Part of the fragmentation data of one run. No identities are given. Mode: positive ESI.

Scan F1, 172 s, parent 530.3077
LOW [below 8%]: 399.203, 376.219, 302.150, 284.143, 274.155, 217.133, 183.150, 120.081, 70.066
MID [8-33%]: 230.159, 155.083, 127.088
HIGH [above 33% of base peak]: 229.157

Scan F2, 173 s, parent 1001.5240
MID [8-33%]: 595.333, 342.179, 338.231, 252.134, 240.169, 233.130, 183.153
HIGH [above 33% of base peak]: 1001.517, 594.320, 365.222, 337.225, 261.128, 230.114, 155.081

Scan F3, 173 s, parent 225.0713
LOW [below 8%]: 225.069, 209.054, 197.072, 181.081, 171.056, 170.060, 136.972, 130.049
MID [8-33%]: 208.060, 207.060, 180.061, 153.048, 152.049
HIGH [above 33% of base peak]: 179.061

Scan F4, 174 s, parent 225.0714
LOW [below 8%]: 208.060, 182.075, 179.132, 178.035, 170.062, 153.046, 147.050, 143.027, 120.044
MID [8-33%]: 197.073, 180.065, 152.046
HIGH [above 33% of base peak]: 207.055, 179.060

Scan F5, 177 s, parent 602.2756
LOW [below 8%]: 243.092, 70.062
MID [8-33%]: 360.194, 342.135, 263.140, 257.101, 247.114, 211.152, 167.084, 120.079, 116.076
HIGH [above 33% of base peak]: 340.134, 245.129, 217.136

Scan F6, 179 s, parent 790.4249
LOW [below 8%]: 245.130
MID [8-33%]: 790.415, 530.293, 408.192, 384.232, 286.178, 261.126, 233.129, 230.157, 217.136, 155.083, 136.075
HIGH [above 33% of base peak]: 383.231, 229.156

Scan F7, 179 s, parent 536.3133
LOW [below 8%]: 415.189, 326.323, 230.160, 213.120, 126.053, 116.069, 110.037
MID [8-33%]: 348.217, 327.217, 263.106, 195.118, 69.072
HIGH [above 33% of base peak]: 326.211, 229.156

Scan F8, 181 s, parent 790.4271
LOW [below 8%]: 562.277, 337.224, 245.128, 230.159, 136.075
MID [8-33%]: 530.300, 384.229, 286.178, 261.124, 233.132, 155.082, 120.083
HIGH [above 33% of base peak]: 383.232, 229.156

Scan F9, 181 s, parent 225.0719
LOW [below 8%]: 208.054, 206.069, 181.080, 178.037, 171.058, 170.070, 153.046, 152.049
MID [8-33%]: 207.056, 197.069, 180.062
HIGH [above 33% of base peak]: 179.062

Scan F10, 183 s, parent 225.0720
LOW [below 8%]: 208.060, 197.077, 196.086, 171.055, 170.067, 153.044, 152.051, 130.042, 129.048
MID [8-33%]: 181.078, 180.064
HIGH [above 33% of base peak]: 207.057, 179.062

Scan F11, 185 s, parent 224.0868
LOW [below 8%]: 209.065, 208.059, 198.069, 197.075, 196.086, 181.077, 170.060, 153.047, 152.050
MID [8-33%]: 180.064
HIGH [above 33% of base peak]: 207.057, 179.061

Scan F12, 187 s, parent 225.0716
LOW [below 8%]: 197.072, 171.056, 170.063, 159.067, 153.049, 152.057, 125.046, 105.001
MID [8-33%]: 208.058, 181.071, 180.062, 178.033
HIGH [above 33% of base peak]: 207.055, 179.060

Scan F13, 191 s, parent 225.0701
LOW [below 8%]: 199.102, 198.069, 197.076, 184.067, 178.037, 171.063, 153.048, 146.062, 120.047
MID [8-33%]: 225.068, 180.064, 152.046
HIGH [above 33% of base peak]: 207.055, 179.061

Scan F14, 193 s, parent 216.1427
LOW [below 8%]: 203.097, 199.093, 184.079, 173.089, 161.065, 144.089, 130.067, 105.034
MID [8-33%]: 172.073, 160.072
HIGH [above 33% of base peak]: 216.139, 159.068

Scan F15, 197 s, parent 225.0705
LOW [below 8%]: 198.078, 197.077, 183.067, 171.057, 170.063, 159.068, 154.063, 151.047, 130.040
MID [8-33%]: 208.063, 180.066, 152.051
HIGH [above 33% of base peak]: 207.057, 179.061

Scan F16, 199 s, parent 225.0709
LOW [below 8%]: 225.067, 208.062, 197.072, 181.066, 171.059, 170.056, 159.073, 153.048
MID [8-33%]: 207.057, 180.063, 152.050
HIGH [above 33% of base peak]: 179.061

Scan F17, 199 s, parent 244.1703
LOW [below 8%]: 175.068, 158.066, 116.055
MID [8-33%]: 226.126, 210.092, 200.111, 184.076, 174.050, 172.106, 170.098, 160.072, 92.057
HIGH [above 33% of base peak]: 244.171, 159.067

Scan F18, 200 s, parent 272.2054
MID [8-33%]: 215.097, 202.054, 198.096, 186.084, 175.067, 174.058, 173.084, 168.084, 120.051
HIGH [above 33% of base peak]: 270.184, 185.078, 184.078, 172.077, 159.068

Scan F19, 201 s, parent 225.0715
LOW [below 8%]: 208.058, 197.072, 171.058, 170.059, 153.047, 128.049
MID [8-33%]: 207.059, 180.064, 152.050
HIGH [above 33% of base peak]: 179.061

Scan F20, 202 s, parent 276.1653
MID [8-33%]: 276.163, 274.191, 259.143, 230.088, 229.126, 198.094, 188.070, 187.058, 186.051, 176.071, 159.068, 146.061
HIGH [above 33% of base peak]: 258.153, 175.066

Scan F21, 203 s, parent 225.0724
LOW [below 8%]: 208.061, 197.072, 171.055, 170.062, 153.048, 152.050
MID [8-33%]: 180.064
HIGH [above 33% of base peak]: 207.058, 179.062

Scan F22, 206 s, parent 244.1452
MID [8-33%]: 242.154, 189.075, 185.079, 177.048, 174.051, 173.084, 146.056
HIGH [above 33% of base peak]: 212.104, 198.093, 175.067, 172.077, 162.055, 159.069, 158.060

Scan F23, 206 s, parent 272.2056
LOW [below 8%]: 198.089, 196.091, 186.063, 173.084, 115.068
MID [8-33%]: 185.086, 184.076, 175.059, 172.078, 168.081, 130.063
HIGH [above 33% of base peak]: 272.203, 270.189, 159.071

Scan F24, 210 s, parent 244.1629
LOW [below 8%]: 189.079, 158.063, 144.051, 93.057
MID [8-33%]: 242.159, 212.069, 187.093, 185.085, 183.065, 175.062, 130.059
HIGH [above 33% of base peak]: 184.077, 172.077, 159.066

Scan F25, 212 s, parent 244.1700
LOW [below 8%]: 198.096, 186.083, 185.088, 175.064, 174.088, 173.084, 158.054, 156.073
MID [8-33%]: 184.072, 172.073, 160.076, 146.062
HIGH [above 33% of base peak]: 244.171, 159.069

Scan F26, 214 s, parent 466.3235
MID [8-33%]: 413.287, 320.242, 225.164, 213.162, 209.132, 171.121, 161.130, 158.083, 145.100
HIGH [above 33% of base peak]: 412.288, 337.254, 319.243, 227.152, 199.152

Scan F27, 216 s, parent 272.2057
LOW [below 8%]: 214.135, 200.110, 175.064, 173.092, 168.081, 158.062, 126.053
MID [8-33%]: 185.083, 172.076, 160.069, 159.070
HIGH [above 33% of base peak]: 272.202, 270.188, 184.078

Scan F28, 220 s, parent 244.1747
LOW [below 8%]: 186.084, 185.087, 176.066, 174.059, 173.082, 168.081, 145.057, 130.067
MID [8-33%]: 242.157, 184.076, 172.077, 160.074
HIGH [above 33% of base peak]: 244.172, 159.069

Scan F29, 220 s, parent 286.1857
MID [8-33%]: 198.092, 188.070, 186.087, 185.083, 184.073, 183.067, 176.065, 175.066, 173.080, 160.074, 158.062
HIGH [above 33% of base peak]: 270.187, 172.077, 159.069

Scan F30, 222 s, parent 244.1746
LOW [below 8%]: 242.157, 226.108, 188.079, 185.084, 184.076, 177.031, 173.083, 158.062, 146.062, 145.047
MID [8-33%]: 172.077, 160.074
HIGH [above 33% of base peak]: 244.171, 159.069

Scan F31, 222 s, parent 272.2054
LOW [below 8%]: 199.100, 198.091, 186.094, 175.068, 168.081, 160.073, 147.065, 130.064
MID [8-33%]: 185.082, 184.077, 172.076
HIGH [above 33% of base peak]: 272.202, 270.185, 159.070

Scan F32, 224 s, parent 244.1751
LOW [below 8%]: 202.090, 168.083, 130.066
MID [8-33%]: 242.155, 186.091, 185.081, 184.076, 175.068, 173.079, 158.062, 104.050
HIGH [above 33% of base peak]: 172.076, 160.073, 159.069

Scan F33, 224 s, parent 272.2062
LOW [below 8%]: 200.110, 198.094, 173.083, 168.085, 160.071, 146.062
MID [8-33%]: 186.090, 185.084, 184.077, 175.060, 172.077
HIGH [above 33% of base peak]: 272.202, 270.188, 159.068

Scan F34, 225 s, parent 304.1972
LOW [below 8%]: 174.054, 158.070
MID [8-33%]: 302.180, 287.181, 261.144, 186.052, 184.074, 176.074, 172.079, 168.039, 160.080, 159.070, 120.085
HIGH [above 33% of base peak]: 286.182

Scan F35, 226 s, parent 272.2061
LOW [below 8%]: 198.088, 187.095, 183.072, 175.059, 168.080, 161.074, 160.076
MID [8-33%]: 186.089, 185.085, 172.077
HIGH [above 33% of base peak]: 272.202, 270.188, 184.075, 159.068

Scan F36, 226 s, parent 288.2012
LOW [below 8%]: 162.056, 158.063
MID [8-33%]: 286.182, 271.188, 198.095, 186.088, 185.084, 184.076, 175.064, 172.079, 160.076
HIGH [above 33% of base peak]: 288.198, 270.187, 159.070

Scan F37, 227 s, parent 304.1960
MID [8-33%]: 302.178, 287.182, 284.164, 247.183, 200.071, 198.087, 188.069, 186.056, 172.077, 160.080, 159.066, 158.059, 146.067
HIGH [above 33% of base peak]: 286.181

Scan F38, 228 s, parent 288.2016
LOW [below 8%]: 186.084
MID [8-33%]: 286.184, 271.189, 198.094, 185.084, 184.077, 183.066, 176.068, 175.062, 173.082, 172.078, 158.061
HIGH [above 33% of base peak]: 270.187, 159.068

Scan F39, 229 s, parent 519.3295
LOW [below 8%]: 501.316, 444.267, 442.482, 336.014, 288.191, 271.232, 270.183, 200.110, 185.084, 138.130
MID [8-33%]: 261.173, 258.151, 250.184
HIGH [above 33% of base peak]: 260.164

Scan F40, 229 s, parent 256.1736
MID [8-33%]: 199.098, 188.075, 186.054, 185.087, 183.070, 176.073, 174.055, 162.055, 158.060
HIGH [above 33% of base peak]: 198.089, 184.077, 175.064, 172.075, 159.069

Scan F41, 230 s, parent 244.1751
LOW [below 8%]: 187.093, 186.088, 175.064, 173.082, 170.062, 168.078, 160.075, 145.057
MID [8-33%]: 242.155, 185.080, 184.076, 172.077
HIGH [above 33% of base peak]: 244.172, 159.069

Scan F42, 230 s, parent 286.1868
MID [8-33%]: 284.200, 240.135, 199.098, 188.070, 186.079, 185.080, 174.059, 160.075
HIGH [above 33% of base peak]: 270.184, 198.095, 184.079, 175.064, 172.079, 159.070

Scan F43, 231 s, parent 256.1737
MID [8-33%]: 240.139, 212.105, 188.074, 186.058, 175.066, 162.056, 160.075, 159.066, 158.061
HIGH [above 33% of base peak]: 198.093, 185.084, 184.076, 183.068, 172.078

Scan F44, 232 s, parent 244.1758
LOW [below 8%]: 158.062, 145.056, 130.064, 120.046
MID [8-33%]: 242.155, 186.084, 185.083, 173.082, 168.081, 160.074
HIGH [above 33% of base peak]: 184.076, 172.077, 159.069

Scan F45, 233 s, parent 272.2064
LOW [below 8%]: 198.089, 175.064, 173.081, 169.081, 168.083, 160.072, 158.062
MID [8-33%]: 186.090, 185.083, 184.077, 172.078
HIGH [above 33% of base peak]: 272.203, 270.187, 159.071

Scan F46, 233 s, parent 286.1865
MID [8-33%]: 212.107, 200.065, 199.093, 185.085, 183.069, 172.076, 162.052, 146.061
HIGH [above 33% of base peak]: 202.083, 198.090, 184.077, 175.063, 159.067, 158.065

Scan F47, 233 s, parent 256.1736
MID [8-33%]: 201.070, 183.068, 170.067, 168.087, 156.078, 146.061, 129.069
HIGH [above 33% of base peak]: 198.092, 186.058, 185.086, 184.075, 175.062, 172.080, 159.069

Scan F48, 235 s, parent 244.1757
LOW [below 8%]: 186.065, 161.074, 158.063, 130.066, 120.044
MID [8-33%]: 173.081, 160.072
HIGH [above 33% of base peak]: 172.077, 159.069

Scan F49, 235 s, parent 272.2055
LOW [below 8%]: 198.093, 188.070, 186.090, 175.064, 173.085, 168.079, 158.060
MID [8-33%]: 185.081, 184.077, 172.076, 160.074, 159.070
HIGH [above 33% of base peak]: 272.202, 270.186

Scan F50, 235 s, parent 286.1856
MID [8-33%]: 284.199, 199.091, 198.093, 188.074, 186.083, 184.076, 176.071, 174.056, 172.078, 158.063, 147.073
HIGH [above 33% of base peak]: 286.183, 175.062, 159.073

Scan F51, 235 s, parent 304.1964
LOW [below 8%]: 199.096, 183.103, 158.062
MID [8-33%]: 287.191, 198.091, 188.072, 185.082, 184.071, 176.070, 175.064, 174.050, 160.068
HIGH [above 33% of base peak]: 286.181, 159.068

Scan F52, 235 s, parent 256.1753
MID [8-33%]: 201.076, 198.096, 197.119, 188.071, 185.082, 184.075, 183.076, 176.065, 173.084, 172.076, 147.069
HIGH [above 33% of base peak]: 186.057, 175.063, 159.064

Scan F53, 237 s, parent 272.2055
LOW [below 8%]: 198.095, 186.092, 176.068, 175.066, 168.084, 130.069
MID [8-33%]: 185.085, 184.077, 173.082, 172.078, 160.073
HIGH [above 33% of base peak]: 272.202, 270.188, 159.069

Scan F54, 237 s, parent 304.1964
LOW [below 8%]: 160.070, 130.064
MID [8-33%]: 198.097, 184.080, 183.069, 176.074, 175.061, 162.058, 159.071, 158.060, 146.062, 134.063
HIGH [above 33% of base peak]: 287.182, 286.184

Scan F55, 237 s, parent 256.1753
MID [8-33%]: 202.097, 201.079, 198.094, 188.069, 185.081, 184.077, 174.050, 162.052, 147.065, 146.058
HIGH [above 33% of base peak]: 186.059, 175.065, 172.080, 159.068

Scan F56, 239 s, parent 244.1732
LOW [below 8%]: 201.094, 200.094, 184.088, 175.064, 168.949, 168.072, 145.054
MID [8-33%]: 190.086, 172.075, 160.831, 160.072, 105.047
HIGH [above 33% of base peak]: 244.170, 159.070

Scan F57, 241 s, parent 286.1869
MID [8-33%]: 284.203, 216.105, 212.110, 188.073, 160.070, 158.061, 146.062
HIGH [above 33% of base peak]: 198.093, 186.062, 184.076, 175.064, 172.079, 162.054, 159.069

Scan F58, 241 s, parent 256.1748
MID [8-33%]: 215.098, 200.064, 185.083, 176.064, 173.087, 147.067, 146.060
HIGH [above 33% of base peak]: 256.171, 188.073, 186.060, 184.075, 175.065, 172.075, 159.072

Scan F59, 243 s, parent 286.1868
MID [8-33%]: 284.200, 212.108, 183.070, 176.070, 171.069, 160.074, 158.060
HIGH [above 33% of base peak]: 198.092, 188.071, 186.060, 184.075, 175.063, 172.075, 159.068

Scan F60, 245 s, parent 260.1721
LOW [below 8%]: 258.177, 189.078, 188.073, 186.058, 176.069, 174.058, 162.057, 159.069, 147.069, 146.061
MID [8-33%]: 175.065
HIGH [above 33% of base peak]: 260.168

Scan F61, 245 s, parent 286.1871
MID [8-33%]: 284.197, 186.076, 183.062, 176.071, 174.056, 172.076, 162.059, 146.057
HIGH [above 33% of base peak]: 199.094, 198.095, 188.073, 184.076, 175.064, 159.068

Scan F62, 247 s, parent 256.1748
MID [8-33%]: 202.090, 188.072, 185.084, 174.057, 173.084, 172.081, 170.062, 168.080, 147.066
HIGH [above 33% of base peak]: 186.056, 184.077, 175.062, 159.068, 146.064

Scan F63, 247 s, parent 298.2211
LOW [below 8%]: 280.217, 182.096, 173.092, 146.100, 145.077
MID [8-33%]: 199.102, 185.084, 184.088, 178.058, 172.075, 160.070, 130.056
HIGH [above 33% of base peak]: 298.219, 159.068

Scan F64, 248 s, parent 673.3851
LOW [below 8%]: 357.146, 346.138, 315.107, 261.165
MID [8-33%]: 673.383, 503.256, 416.397, 411.159, 381.262, 343.144, 316.127, 258.186, 239.132
HIGH [above 33% of base peak]: 260.165

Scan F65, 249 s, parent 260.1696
LOW [below 8%]: 258.180, 189.077, 176.068, 174.055, 162.055, 133.053, 130.066
MID [8-33%]: 188.072, 147.069, 146.061
HIGH [above 33% of base peak]: 260.168, 175.065

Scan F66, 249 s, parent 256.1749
MID [8-33%]: 201.078, 188.072, 174.051, 173.086, 162.060, 158.064, 147.069, 146.063
HIGH [above 33% of base peak]: 186.057, 185.090, 184.079, 175.063, 172.078, 159.070

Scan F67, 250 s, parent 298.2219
LOW [below 8%]: 260.156, 230.082, 221.832, 186.100, 130.063
MID [8-33%]: 296.198, 210.096, 173.084, 160.068, 155.007, 85.029
HIGH [above 33% of base peak]: 298.219, 172.076, 159.064

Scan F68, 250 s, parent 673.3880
MID [8-33%]: 656.051, 389.178, 381.278, 358.195, 315.111, 286.181, 284.104, 276.145, 261.165, 212.134, 211.132, 164.096, 129.062
HIGH [above 33% of base peak]: 260.166

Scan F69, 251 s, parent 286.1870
MID [8-33%]: 199.096, 188.072, 185.081, 183.074, 162.057, 156.081, 144.043
HIGH [above 33% of base peak]: 198.092, 186.064, 184.078, 175.063, 172.077, 159.069, 158.059

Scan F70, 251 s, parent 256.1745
LOW [below 8%]: 202.090, 147.069, 146.059
MID [8-33%]: 201.083, 198.093, 185.084, 175.063, 173.084, 168.088
HIGH [above 33% of base peak]: 256.171, 186.058, 184.079, 172.078, 159.069

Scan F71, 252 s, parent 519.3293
LOW [below 8%]: 410.410, 385.353, 309.073, 278.162, 259.191, 202.108, 175.064, 111.123
MID [8-33%]: 261.171, 258.188
HIGH [above 33% of base peak]: 260.167

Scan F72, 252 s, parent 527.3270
LOW [below 8%]: 527.322, 300.151, 268.165, 257.174, 256.176, 211.124
MID [8-33%]: 382.268, 381.266, 272.200, 271.190, 260.167, 259.196, 258.184
HIGH [above 33% of base peak]: 270.187

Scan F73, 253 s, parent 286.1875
MID [8-33%]: 226.126, 212.108, 199.096, 188.069, 186.065, 185.084, 183.068, 172.076, 146.060
HIGH [above 33% of base peak]: 198.093, 184.077, 175.065, 159.069, 158.062

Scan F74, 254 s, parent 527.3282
LOW [below 8%]: 258.300, 257.184, 187.058
MID [8-33%]: 447.769, 381.283, 313.154, 303.096, 273.199, 271.194, 258.190, 194.115, 183.147
HIGH [above 33% of base peak]: 272.209, 270.186

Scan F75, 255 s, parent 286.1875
MID [8-33%]: 284.204, 240.140, 199.098, 188.072, 186.064, 185.083, 175.065, 172.076, 162.056, 158.061
HIGH [above 33% of base peak]: 198.093, 184.077, 183.068, 159.069

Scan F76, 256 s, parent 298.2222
LOW [below 8%]: 296.206, 260.167, 210.092, 198.096, 186.089, 184.078, 177.039, 156.081
MID [8-33%]: 173.085, 160.073, 159.070, 158.062
HIGH [above 33% of base peak]: 298.219, 172.078

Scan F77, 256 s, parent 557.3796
LOW [below 8%]: 381.060, 311.115, 298.221, 273.199, 271.197, 245.123, 146.023
MID [8-33%]: 288.196, 287.179, 284.214, 198.096
HIGH [above 33% of base peak]: 286.180, 272.201, 270.185

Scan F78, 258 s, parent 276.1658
LOW [below 8%]: 158.064
MID [8-33%]: 276.167, 273.208, 202.087, 188.071, 176.066, 173.081, 172.076, 160.072, 159.068, 147.068, 146.062
HIGH [above 33% of base peak]: 274.186, 175.065

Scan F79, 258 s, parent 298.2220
LOW [below 8%]: 224.107, 210.089, 200.110, 198.092, 187.101, 175.063, 158.062, 131.068
MID [8-33%]: 296.196, 173.081, 160.078, 159.068
HIGH [above 33% of base peak]: 298.220, 172.075

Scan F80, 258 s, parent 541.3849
LOW [below 8%]: 520.012, 286.196, 274.177, 185.077
MID [8-33%]: 273.202, 271.191
HIGH [above 33% of base peak]: 272.202, 270.188

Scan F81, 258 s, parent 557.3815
LOW [below 8%]: 451.498, 298.229, 289.196, 284.196, 267.226, 184.079, 159.065
MID [8-33%]: 288.193, 287.182, 273.195, 271.182
HIGH [above 33% of base peak]: 286.181, 272.202, 270.187

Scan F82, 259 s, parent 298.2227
LOW [below 8%]: 240.139, 228.146, 223.069, 198.094, 186.094, 184.085, 176.063, 173.079, 145.054
MID [8-33%]: 296.199, 160.076
HIGH [above 33% of base peak]: 298.219, 172.076, 159.069

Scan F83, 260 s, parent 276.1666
LOW [below 8%]: 186.093
MID [8-33%]: 276.167, 202.088, 189.079, 188.072, 176.068, 173.082, 160.071, 159.067, 147.069, 146.058
HIGH [above 33% of base peak]: 274.190, 273.205, 175.064

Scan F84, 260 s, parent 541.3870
LOW [below 8%]: 268.164
MID [8-33%]: 273.207, 271.192
HIGH [above 33% of base peak]: 272.203, 270.188

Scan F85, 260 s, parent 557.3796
LOW [below 8%]: 401.241, 298.218, 289.215, 284.857, 244.176, 185.084
MID [8-33%]: 288.201, 287.193, 284.195, 273.201, 271.192
HIGH [above 33% of base peak]: 286.181, 272.204, 270.189

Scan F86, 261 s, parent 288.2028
LOW [below 8%]: 188.072, 185.081, 183.069, 160.074
MID [8-33%]: 198.093, 186.086, 184.077, 175.064, 172.076, 162.054, 158.061
HIGH [above 33% of base peak]: 288.198, 286.183, 159.069

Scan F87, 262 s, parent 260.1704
LOW [below 8%]: 190.090, 177.065, 162.060, 158.057
MID [8-33%]: 258.151, 189.075, 188.071, 187.059, 176.069, 147.070, 146.061, 133.056
HIGH [above 33% of base peak]: 186.057, 175.064

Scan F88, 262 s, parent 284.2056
MID [8-33%]: 284.202, 212.110, 188.072, 185.083, 183.069, 175.063, 174.060, 172.076, 162.057
HIGH [above 33% of base peak]: 198.093, 186.059, 184.077, 159.069, 158.061

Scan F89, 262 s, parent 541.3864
LOW [below 8%]: 286.178, 284.212, 185.086, 184.078
MID [8-33%]: 273.207, 271.192
HIGH [above 33% of base peak]: 272.204, 270.188

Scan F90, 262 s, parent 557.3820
LOW [below 8%]: 438.189, 372.929, 255.154, 226.126, 142.167
MID [8-33%]: 289.205, 287.185, 284.201, 273.212, 271.192
HIGH [above 33% of base peak]: 288.199, 286.182, 272.203, 270.188

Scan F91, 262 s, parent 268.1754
LOW [below 8%]: 200.108, 199.098, 183.067, 173.086, 160.075, 158.062, 145.053
MID [8-33%]: 198.093, 186.092, 172.077, 168.083
HIGH [above 33% of base peak]: 185.085, 184.077, 159.070

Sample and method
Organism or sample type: Pseudomonas aeruginosa
Instrument: microTOF LC
Study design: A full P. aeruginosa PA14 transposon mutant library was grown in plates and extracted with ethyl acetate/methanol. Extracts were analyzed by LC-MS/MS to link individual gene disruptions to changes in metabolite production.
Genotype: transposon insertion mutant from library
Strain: PA14
Extract: ethyl acetate/methanol
Dataset: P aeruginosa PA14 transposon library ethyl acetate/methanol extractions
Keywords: proteomics
